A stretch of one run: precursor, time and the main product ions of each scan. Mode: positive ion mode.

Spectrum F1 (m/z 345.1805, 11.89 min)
peak 61.029 114
peak 64.009 248
peak 67.015 163
peak 89.061 1000
peak 108.033 182
peak 111.042 429
peak 129.069 214
peak 130.153 178
peak 133.087 894
peak 152.060 182
peak 167.014 89
peak 177.110 107
peak 180.953 153
peak 196.096 179
peak 209.166 190
peak 218.102 144
peak 262.123 110
peak 271.128 91
peak 284.138 210

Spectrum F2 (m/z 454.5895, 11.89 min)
peak 89.070 327
peak 133.084 846
peak 144.077 561
peak 166.092 584
peak 177.113 271
peak 210.114 1000
peak 243.869 791
peak 265.159 376
peak 287.180 437
peak 288.178 699
peak 331.196 947
peak 354.732 481
peak 414.506 415
peak 414.903 348
peak 425.421 399
peak 447.918 746
peak 447.937 602
peak 448.267 398

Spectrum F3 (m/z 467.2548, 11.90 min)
peak 67.014 19
peak 80.052 7
peak 89.060 101
peak 131.067 8
peak 133.086 39
peak 144.079 25
peak 152.057 7
peak 177.111 24
peak 188.106 10
peak 189.047 9
peak 197.091 6
peak 210.123 19
peak 218.098 13
peak 233.071 7
peak 240.105 6
peak 249.109 7
peak 262.126 9
peak 284.139 9
peak 306.150 8
peak 437.897 11
peak 452.903 17
peak 467.252 1000

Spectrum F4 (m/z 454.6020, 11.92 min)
peak 89.061 414
peak 133.087 236
peak 144.074 250
peak 166.090 250
peak 177.110 439
peak 221.145 165
peak 243.125 129
peak 243.155 1000
peak 265.167 191
peak 331.194 154
peak 397.246 136
peak 450.166 175

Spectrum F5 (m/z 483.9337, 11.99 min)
peak 89.057 9
peak 440.205 5
peak 467.919 5
peak 469.256 7
peak 483.932 1000

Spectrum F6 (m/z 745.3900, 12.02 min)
peak 612.572 6
peak 705.916 6
peak 722.384 147
peak 722.890 70
peak 735.377 6
peak 741.842 17
peak 741.970 9
peak 742.799 7
peak 743.038 39
peak 743.124 8
peak 743.589 6
peak 745.389 1000

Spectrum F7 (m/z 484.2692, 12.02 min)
peak 89.030 10
peak 89.061 47
peak 111.042 172
peak 132.057 12
peak 133.085 9
peak 151.035 17
peak 155.065 15
peak 173.067 10
peak 175.055 18
peak 177.111 13
peak 195.060 12
peak 196.064 12
peak 199.094 22
peak 221.111 14
peak 232.125 12
peak 299.825 10
peak 425.239 7
peak 439.905 14
peak 454.908 21
peak 463.241 7
peak 484.267 1000

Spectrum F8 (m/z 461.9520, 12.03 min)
peak 89.061 11
peak 124.079 11
peak 133.084 9
peak 177.113 14
peak 199.126 18
peak 221.139 47
peak 243.151 36
peak 265.164 38
peak 287.181 15
peak 287.685 5
peak 309.191 13
peak 331.203 8
peak 353.221 13
peak 459.285 6
peak 461.951 1000

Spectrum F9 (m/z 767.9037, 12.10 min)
peak 69.033 24
peak 81.035 28
peak 83.048 24
peak 89.060 63
peak 133.087 30
peak 145.019 37
peak 189.042 22
peak 233.071 37
peak 248.152 25
peak 277.097 35
peak 634.338 25
peak 656.339 24
peak 700.872 20
peak 722.376 52
peak 722.884 55
peak 723.386 22
peak 744.398 946
peak 744.900 1000
peak 745.084 21
peak 745.403 368
peak 745.900 20

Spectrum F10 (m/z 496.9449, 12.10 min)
peak 58.040 13
peak 67.015 87
peak 73.063 34
peak 89.060 191
peak 90.060 20
peak 133.085 77
peak 144.076 19
peak 145.013 20
peak 161.117 14
peak 166.088 22
peak 177.113 33
peak 196.083 15
peak 210.116 27
peak 235.792 20
peak 259.081 12
peak 262.125 22
peak 287.144 15
peak 452.918 14
peak 481.931 36
peak 482.265 14
peak 493.763 12
peak 496.938 1000

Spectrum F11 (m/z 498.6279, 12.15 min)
peak 80.054 467
peak 89.060 858
peak 102.067 589
peak 133.087 1000
peak 155.068 266
peak 177.111 414
peak 190.123 496
peak 210.114 483
peak 221.138 783
peak 232.129 372
peak 243.154 569
peak 257.814 367
peak 262.013 359
peak 265.161 393
peak 276.164 377
peak 287.182 277
peak 375.224 319
peak 386.221 489
peak 387.054 346
peak 393.205 362
peak 454.931 576
peak 484.291 346

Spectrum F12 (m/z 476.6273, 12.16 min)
peak 73.026 232
peak 89.060 232
peak 102.067 357
peak 133.088 604
peak 155.097 182
peak 172.134 128
peak 177.115 620
peak 199.126 297
peak 221.138 413
peak 243.152 504
peak 265.164 1000
peak 287.180 506
peak 309.194 678
peak 323.853 150
peak 331.705 115
peak 353.216 123
peak 375.739 149
peak 376.232 182
peak 397.244 165
peak 443.295 101

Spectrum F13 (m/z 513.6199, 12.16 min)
peak 73.065 10
peak 89.058 23
peak 111.044 24
peak 131.071 17
peak 133.089 19
peak 134.090 8
peak 144.077 8
peak 145.021 9
peak 166.091 12
peak 175.052 14
peak 419.225 6
peak 470.249 14
peak 498.594 12
peak 498.929 17
peak 507.753 15
peak 507.780 6
peak 513.619 1000

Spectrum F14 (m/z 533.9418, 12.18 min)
peak 60.079 12
peak 433.893 9
peak 474.948 10
peak 495.254 6
peak 496.061 12
peak 513.961 10
peak 517.940 21
peak 518.262 13
peak 518.602 96
peak 518.896 9
peak 518.939 104
peak 519.273 41
peak 519.416 10
peak 519.837 9
peak 523.548 8
peak 526.591 6
peak 533.942 1000

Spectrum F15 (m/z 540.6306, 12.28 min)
peak 133.087 6
peak 520.640 14
peak 520.965 10
peak 520.985 11
peak 525.952 10
peak 533.280 7
peak 540.631 1000

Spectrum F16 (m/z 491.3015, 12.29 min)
peak 73.026 9
peak 89.056 9
peak 133.088 20
peak 175.099 10
peak 177.112 8
peak 221.136 59
peak 221.799 11
peak 243.150 48
peak 265.166 57
peak 273.732 11
peak 287.190 36
peak 309.186 33
peak 331.884 7
peak 353.213 25
peak 411.967 26
peak 419.257 24
peak 459.280 22
peak 491.301 1000

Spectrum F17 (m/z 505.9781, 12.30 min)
peak 58.043 9
peak 89.060 17
peak 124.080 7
peak 133.087 6
peak 146.095 5
peak 177.114 21
peak 199.126 31
peak 221.138 42
peak 243.154 44
peak 265.164 24
peak 280.177 9
peak 287.179 11
peak 309.192 9
peak 323.862 8
peak 353.718 10
peak 397.238 11
peak 406.799 7
peak 408.075 5
peak 411.919 8
peak 412.259 5
peak 505.977 1000

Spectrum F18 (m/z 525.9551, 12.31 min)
peak 89.058 15
peak 146.098 13
peak 177.113 15
peak 199.126 12
peak 300.197 11
peak 344.219 22
peak 355.751 8
peak 359.893 10
peak 389.909 10
peak 453.291 15
peak 496.971 28
peak 505.961 9
peak 511.280 8
peak 513.280 11
peak 517.263 14
peak 520.649 80
peak 520.984 19
peak 525.955 1000

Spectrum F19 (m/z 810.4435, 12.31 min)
peak 97.065 16
peak 743.795 21
peak 765.176 21
peak 780.472 9
peak 803.705 17
peak 807.407 21
peak 810.444 1000

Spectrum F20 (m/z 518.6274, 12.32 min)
peak 133.080 8
peak 233.793 28
peak 234.171 6
peak 265.161 18
peak 321.336 5
peak 328.699 18
peak 336.876 15
peak 451.734 15
peak 460.241 17
peak 513.314 17
peak 516.388 8
peak 518.626 1000

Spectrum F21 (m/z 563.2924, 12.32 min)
peak 511.032 25
peak 525.123 12
peak 541.633 14
peak 542.639 18
peak 543.302 14
peak 547.955 272
peak 548.291 122
peak 548.478 18
peak 548.626 25
peak 548.956 7
peak 555.685 6
peak 555.966 7
peak 563.292 1000

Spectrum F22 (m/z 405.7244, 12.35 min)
peak 131.058 18
peak 133.086 11
peak 199.127 11
peak 219.114 20
peak 221.137 11
peak 222.140 17
peak 227.116 10
peak 233.792 44
peak 249.133 28
peak 307.166 14
peak 322.168 23
peak 396.237 14
peak 401.746 46
peak 402.002 19
peak 405.724 1000

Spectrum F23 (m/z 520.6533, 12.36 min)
peak 133.087 8
peak 135.100 6
peak 177.115 25
peak 221.139 22
peak 232.127 6
peak 243.153 32
peak 265.167 33
peak 309.187 6
peak 331.209 13
peak 353.218 16
peak 397.245 5
peak 442.273 5
peak 470.077 6
peak 520.653 1000

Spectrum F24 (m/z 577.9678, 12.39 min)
peak 145.017 54
peak 233.069 147
peak 259.083 40
peak 277.097 126
peak 321.123 59
peak 474.571 76
peak 483.253 41
peak 504.597 43
peak 512.937 40
peak 518.605 39
peak 533.276 60
peak 533.946 48
peak 542.291 47
peak 547.956 349
peak 548.290 214
peak 548.619 63
peak 556.963 44
peak 557.645 47
peak 557.973 110
peak 562.631 1000
peak 562.966 978
peak 563.299 366

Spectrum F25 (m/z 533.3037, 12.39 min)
peak 133.087 31
peak 175.087 11
peak 220.126 6
peak 263.142 7
peak 277.770 7
peak 385.095 6
peak 497.953 9
peak 503.953 14
peak 504.291 18
peak 505.327 13
peak 513.306 6
peak 518.581 17
peak 527.987 12
peak 533.302 1000

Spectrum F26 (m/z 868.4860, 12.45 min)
peak 783.672 6
peak 862.670 6
peak 862.939 5
peak 866.825 7
peak 866.911 7
peak 868.495 1000

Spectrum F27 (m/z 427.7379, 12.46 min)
peak 89.062 28
peak 133.095 22
peak 221.141 21
peak 222.137 10
peak 233.786 17
peak 249.793 9
peak 263.138 12
peak 324.928 17
peak 342.192 10
peak 403.211 18
peak 412.995 8
peak 417.228 11
peak 418.477 12
peak 423.997 29
peak 427.739 1000

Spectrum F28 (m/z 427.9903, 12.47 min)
peak 73.031 228
peak 80.055 159
peak 87.042 89
peak 89.060 1000
peak 102.069 111
peak 130.045 136
peak 131.060 431
peak 133.086 294
peak 134.091 92
peak 144.075 120
peak 146.093 81
peak 152.061 229
peak 174.075 116
peak 175.057 107
peak 177.112 287
peak 188.101 96
peak 189.046 84
peak 210.106 61
peak 210.148 68
peak 425.220 119
peak 427.985 204

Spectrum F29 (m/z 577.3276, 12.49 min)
peak 131.055 9
peak 131.071 10
peak 190.097 6
peak 221.132 12
peak 243.157 8
peak 276.149 15
peak 292.826 13
peak 298.163 7
peak 309.188 8
peak 448.482 7
peak 453.923 13
peak 504.278 7
peak 505.376 14
peak 557.329 17
peak 557.661 10
peak 558.680 12
peak 570.966 7
peak 577.328 1000

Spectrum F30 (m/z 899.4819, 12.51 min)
peak 618.904 26
peak 802.010 24
peak 814.792 12
peak 815.247 19
peak 855.557 16
peak 869.496 7
peak 875.708 12
peak 876.481 132
peak 876.978 51
peak 889.372 26
peak 889.464 10
peak 894.923 26
peak 895.624 26
peak 897.880 27
peak 899.482 1000

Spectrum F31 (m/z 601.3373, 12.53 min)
peak 431.713 5
peak 507.806 8
peak 579.663 6
peak 585.321 6
peak 586.970 6
peak 601.337 1000

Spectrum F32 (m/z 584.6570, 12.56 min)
peak 80.055 16
peak 117.086 9
peak 144.075 13
peak 157.098 15
peak 177.114 9
peak 212.136 12
peak 490.976 13
peak 494.305 10
peak 543.122 9
peak 564.664 19
peak 565.342 27
peak 570.362 7
peak 571.779 21
peak 578.352 7
peak 579.340 17
peak 579.663 27
peak 584.657 1000

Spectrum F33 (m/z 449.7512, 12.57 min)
peak 133.087 12
peak 186.061 14
peak 188.105 14
peak 232.119 12
peak 236.118 10
peak 324.171 20
peak 346.188 19
peak 361.712 21
peak 402.888 10
peak 434.745 16
peak 435.251 14
peak 437.486 17
peak 437.731 21
peak 444.505 24
peak 445.768 14
peak 446.235 22
peak 449.752 1000

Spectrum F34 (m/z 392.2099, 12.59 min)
peak 58.064 18
peak 80.055 23
peak 89.069 9
peak 100.113 47
peak 110.057 10
peak 144.069 41
peak 160.989 111
peak 177.180 15
peak 206.049 17
peak 209.153 25
peak 210.145 31
peak 213.176 31
peak 232.229 24
peak 254.183 31
peak 254.209 212
peak 262.054 19
peak 277.099 12
peak 321.120 16
peak 346.976 19
peak 348.923 28
peak 387.266 19
peak 392.210 1000

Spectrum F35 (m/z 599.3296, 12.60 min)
peak 254.146 8
peak 539.607 9
peak 579.356 40
peak 579.686 22
peak 594.359 12
peak 596.728 22
peak 599.334 1000

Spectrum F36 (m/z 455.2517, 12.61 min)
peak 133.084 22
peak 177.117 10
peak 233.784 10
peak 243.150 9
peak 250.158 15
peak 256.167 15
peak 263.145 21
peak 264.157 5
peak 277.816 18
peak 278.152 9
peak 293.155 9
peak 294.114 18
peak 385.419 7
peak 409.892 10
peak 441.274 5
peak 443.247 21
peak 446.276 19
peak 450.036 9
peak 451.264 20
peak 451.495 5
peak 451.520 5
peak 455.252 1000

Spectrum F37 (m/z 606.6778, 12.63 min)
peak 89.061 35
peak 155.102 18
peak 177.112 23
peak 233.789 12
peak 366.225 13
peak 416.229 17
peak 524.519 24
peak 527.285 14
peak 527.983 19
peak 562.327 10
peak 575.009 16
peak 577.681 8
peak 586.686 23
peak 587.013 30
peak 587.344 20
peak 592.315 12
peak 594.315 14
peak 595.009 31
peak 599.965 14
peak 600.339 24
peak 606.679 1000

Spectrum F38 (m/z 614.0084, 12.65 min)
peak 89.061 17
peak 133.082 12
peak 210.117 16
peak 235.792 15
peak 358.893 13
peak 452.419 9
peak 552.104 16
peak 564.519 21
peak 583.237 8
peak 585.034 8
peak 594.038 19
peak 594.351 16
peak 594.693 15
peak 599.320 12
peak 608.681 16
peak 614.006 1000

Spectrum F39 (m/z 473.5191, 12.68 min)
peak 67.015 179
peak 73.030 143
peak 73.064 221
peak 80.054 106
peak 89.059 1000
peak 90.063 69
peak 122.056 105
peak 126.071 74
peak 133.086 232
peak 144.077 409
peak 166.090 264
peak 175.054 136
peak 177.112 160
peak 188.104 171
peak 210.115 206
peak 211.111 95
peak 232.126 171
peak 250.800 75
peak 392.218 63
peak 462.253 118
peak 462.996 72
peak 473.518 105

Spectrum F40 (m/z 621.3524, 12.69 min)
peak 73.064 14
peak 89.062 19
peak 117.096 9
peak 133.086 10
peak 265.167 27
peak 293.195 12
peak 298.173 20
peak 309.188 9
peak 353.213 10
peak 542.787 26
peak 606.656 28
peak 606.993 14
peak 607.358 15
peak 614.962 34
peak 615.352 25
peak 617.573 34
peak 621.351 1000

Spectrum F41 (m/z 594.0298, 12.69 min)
peak 80.056 15
peak 117.090 12
peak 133.086 25
peak 177.111 11
peak 199.124 53
peak 221.138 47
peak 235.814 16
peak 243.150 28
peak 265.167 17
peak 279.843 7
peak 302.748 13
peak 309.189 21
peak 353.207 13
peak 375.231 8
peak 397.749 7
peak 463.784 10
peak 485.803 10
peak 486.292 10
peak 507.306 14
peak 558.662 20
peak 588.025 12
peak 594.030 1000

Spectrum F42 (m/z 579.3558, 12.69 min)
peak 87.043 14
peak 87.972 10
peak 89.057 20
peak 124.084 30
peak 133.084 15
peak 177.110 27
peak 199.126 20
peak 221.138 22
peak 243.150 29
peak 243.298 6
peak 245.141 25
peak 250.803 5
peak 265.168 11
peak 287.182 25
peak 309.193 22
peak 375.730 7
peak 397.238 23
peak 459.283 22
peak 485.292 25
peak 529.670 32
peak 547.336 8
peak 579.354 1000

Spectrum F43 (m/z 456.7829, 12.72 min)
peak 115.079 21
peak 133.087 41
peak 146.095 28
peak 155.100 29
peak 177.110 24
peak 190.120 27
peak 199.125 21
peak 201.113 17
peak 221.138 17
peak 243.151 61
peak 265.166 64
peak 288.182 17
peak 295.189 27
peak 309.195 31
peak 309.692 17
peak 323.868 19
peak 353.216 37
peak 353.889 14
peak 385.033 18
peak 451.489 16
peak 451.551 14
peak 456.783 1000

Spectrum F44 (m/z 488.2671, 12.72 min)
peak 375.219 7
peak 406.700 6
peak 435.278 7
peak 472.007 10
peak 472.524 19
peak 473.264 26
peak 473.520 20
peak 474.013 12
peak 477.257 37
peak 483.768 31
peak 483.881 7
peak 484.270 29
peak 484.773 19
peak 486.346 20
peak 488.267 1000

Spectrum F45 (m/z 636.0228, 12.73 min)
peak 133.084 22
peak 175.082 15
peak 221.137 14
peak 232.134 17
peak 366.221 23
peak 410.248 18
peak 454.266 12
peak 463.778 14
peak 592.679 11
peak 614.338 25
peak 616.030 9
peak 621.337 32
peak 630.010 24
peak 631.725 11
peak 636.024 1000

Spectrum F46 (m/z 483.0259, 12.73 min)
peak 64.006 117
peak 67.016 121
peak 73.065 70
peak 80.055 97
peak 89.060 1000
peak 111.041 64
peak 131.062 266
peak 133.086 270
peak 144.071 109
peak 152.060 85
peak 155.084 97
peak 161.079 63
peak 166.090 72
peak 177.115 245
peak 188.103 105
peak 199.096 57
peak 219.108 117
peak 233.068 60
peak 233.788 63
peak 299.817 63
peak 466.511 65
peak 472.244 65

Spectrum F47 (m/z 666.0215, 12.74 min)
peak 624.367 10
peak 634.674 7
peak 644.683 6
peak 645.697 8
peak 648.660 8
peak 649.977 6
peak 650.342 13
peak 650.688 137
peak 650.767 9
peak 651.017 150
peak 651.350 88
peak 651.449 6
peak 658.996 17
peak 660.027 6
peak 661.357 24
peak 661.554 6
peak 662.366 39
peak 662.622 24
peak 663.364 5
peak 664.213 24
peak 666.021 1000

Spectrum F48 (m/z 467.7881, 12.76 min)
peak 73.067 34
peak 89.061 22
peak 146.095 16
peak 168.108 23
peak 177.111 44
peak 178.121 14
peak 199.128 13
peak 221.140 26
peak 243.152 103
peak 265.166 19
peak 279.843 54
peak 287.174 19
peak 309.189 25
peak 323.866 14
peak 338.875 16
peak 339.208 15
peak 353.215 17
peak 367.893 18
peak 375.233 12
peak 411.912 14
peak 419.255 12
peak 467.789 1000

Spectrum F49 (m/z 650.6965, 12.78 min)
peak 89.057 14
peak 526.274 12
peak 528.978 16
peak 607.373 11
peak 607.607 16
peak 607.909 24
peak 612.591 31
peak 618.643 16
peak 629.680 10
peak 630.702 42
peak 631.038 12
peak 631.366 27
peak 631.715 25
peak 636.013 28
peak 636.369 10
peak 641.060 9
peak 645.015 11
peak 645.701 30
peak 647.270 29
peak 647.487 9
peak 648.237 9
peak 650.699 1000

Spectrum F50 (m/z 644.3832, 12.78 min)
peak 89.060 24
peak 133.087 59
peak 166.087 11
peak 168.106 14
peak 188.104 32
peak 199.121 12
peak 210.116 27
peak 232.127 11
peak 287.177 11
peak 408.228 10
peak 430.266 18
peak 463.238 11
peak 520.313 18
peak 616.515 9
peak 629.013 17
peak 629.360 9
peak 638.047 27
peak 638.362 18
peak 638.699 19
peak 641.730 22
peak 642.619 26
peak 644.383 1000

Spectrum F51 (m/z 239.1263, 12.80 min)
peak 57.069 465
peak 90.064 335
peak 113.059 113
peak 113.094 1000
peak 113.137 57
peak 156.084 383
peak 156.101 78
peak 160.940 102
peak 165.079 489
peak 170.935 255
peak 193.125 375
peak 221.106 203
peak 239.123 477

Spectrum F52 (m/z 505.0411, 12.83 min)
peak 64.004 64
peak 67.015 100
peak 89.060 1000
peak 102.068 76
peak 131.061 197
peak 133.085 619
peak 134.095 55
peak 144.076 83
peak 175.056 63
peak 177.113 168
peak 203.102 67
peak 205.104 60
peak 210.128 82
peak 221.141 92
peak 233.070 69
peak 437.236 59
peak 451.893 55
peak 493.760 106

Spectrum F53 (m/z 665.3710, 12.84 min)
peak 133.084 34
peak 177.110 10
peak 221.138 14
peak 351.191 19
peak 353.216 14
peak 360.724 24
peak 475.063 10
peak 532.885 10
peak 626.383 16
peak 626.998 10
peak 644.022 13
peak 645.372 13
peak 650.682 42
peak 651.011 47
peak 656.330 34
peak 661.886 33
peak 663.015 35
peak 663.491 23
peak 663.643 33
peak 663.827 12
peak 665.370 1000

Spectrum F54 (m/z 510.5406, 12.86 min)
peak 67.014 343
peak 73.066 89
peak 80.056 143
peak 87.042 236
peak 89.060 1000
peak 102.068 433
peak 124.084 181
peak 133.087 964
peak 144.078 149
peak 146.090 132
peak 166.087 261
peak 177.112 321
peak 188.103 94
peak 221.140 97
peak 227.105 136
peak 328.158 93
peak 433.236 123
peak 471.246 96
peak 494.260 121
peak 499.261 97
peak 499.527 99
peak 499.782 125

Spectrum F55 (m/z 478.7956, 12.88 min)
peak 89.060 19
peak 133.083 20
peak 155.095 12
peak 177.110 84
peak 199.128 12
peak 212.127 17
peak 221.141 88
peak 243.149 14
peak 265.163 30
peak 279.840 21
peak 309.188 15
peak 323.863 15
peak 353.216 35
peak 353.721 9
peak 353.768 20
peak 367.894 33
peak 411.922 9
peak 426.927 30
peak 447.032 9
peak 466.825 40
peak 469.217 40
peak 478.796 1000

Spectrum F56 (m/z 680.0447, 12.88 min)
peak 56.036 9
peak 67.015 17
peak 89.059 42
peak 133.088 47
peak 397.237 14
peak 608.879 17
peak 615.770 31
peak 644.684 17
peak 650.708 14
peak 655.202 33
peak 658.030 12
peak 658.363 64
peak 658.701 41
peak 659.111 19
peak 665.368 41
peak 665.693 33
peak 674.397 32
peak 675.074 12
peak 675.219 33
peak 677.244 12
peak 677.937 32
peak 680.045 1000

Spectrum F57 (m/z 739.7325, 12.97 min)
peak 432.764 15
peak 548.300 22
peak 568.222 19
peak 647.307 16
peak 712.543 22
peak 716.171 22
peak 724.062 105
peak 724.396 106
peak 724.569 40
peak 724.636 16
peak 724.729 100
peak 725.064 17
peak 727.432 21
peak 732.269 21
peak 735.430 23
peak 735.498 27
peak 735.563 30
peak 736.098 29
peak 736.932 21
peak 737.157 22
peak 737.278 26
peak 739.732 1000

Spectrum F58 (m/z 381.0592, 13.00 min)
peak 67.053 209
peak 89.062 1000
peak 100.992 513
peak 133.086 252
peak 142.940 294
peak 152.056 590
peak 174.070 244
peak 177.114 337
peak 188.102 221
peak 193.053 472
peak 237.069 321
peak 265.130 296
peak 281.130 338
peak 290.082 273
peak 312.888 295
peak 315.834 540
peak 317.132 210
peak 319.216 317
peak 327.835 201
peak 330.911 214
peak 333.155 304
peak 348.978 209

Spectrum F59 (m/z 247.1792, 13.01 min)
peak 57.068 464
peak 138.970 458
peak 139.001 42
peak 140.915 127
peak 149.020 279
peak 170.928 587
peak 174.021 26
peak 176.130 126
peak 182.898 85
peak 182.962 149
peak 214.908 107
peak 215.101 73
peak 226.895 116
peak 247.178 1000

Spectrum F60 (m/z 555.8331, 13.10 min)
peak 124.081 20
peak 133.086 18
peak 146.094 16
peak 217.124 28
peak 221.132 17
peak 231.121 33
peak 243.155 29
peak 265.162 23
peak 279.844 18
peak 309.192 23
peak 312.188 13
peak 323.846 17
peak 368.209 12
peak 381.248 16
peak 419.764 22
peak 441.942 25
peak 459.284 16
peak 462.475 20
peak 515.831 21
peak 533.815 17
peak 543.547 30
peak 555.830 1000

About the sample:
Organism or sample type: Mus musculus
Acquired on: 6545 Q-TOF LC/MS
Preparation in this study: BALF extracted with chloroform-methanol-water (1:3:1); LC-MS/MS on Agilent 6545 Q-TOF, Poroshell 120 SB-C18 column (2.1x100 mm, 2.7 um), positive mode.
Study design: Bronchoalveolar lavage fluid from mice with or without induced acute respiratory distress syndrome (ARDS) was profiled by untargeted metabolomics. ARDS mice were treated with engineered extracellular vesicles carrying IL10 or IL4, compared with LPS-only and sham groups and healthy controls.
Run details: material: bronchoalveolar lavage fluid; treatment: untreated; latitude and longitude as deposited: 40.00 N, 83.02 W; health: healthy; extract: chloroform-methanol-water (1:3:1)
Study: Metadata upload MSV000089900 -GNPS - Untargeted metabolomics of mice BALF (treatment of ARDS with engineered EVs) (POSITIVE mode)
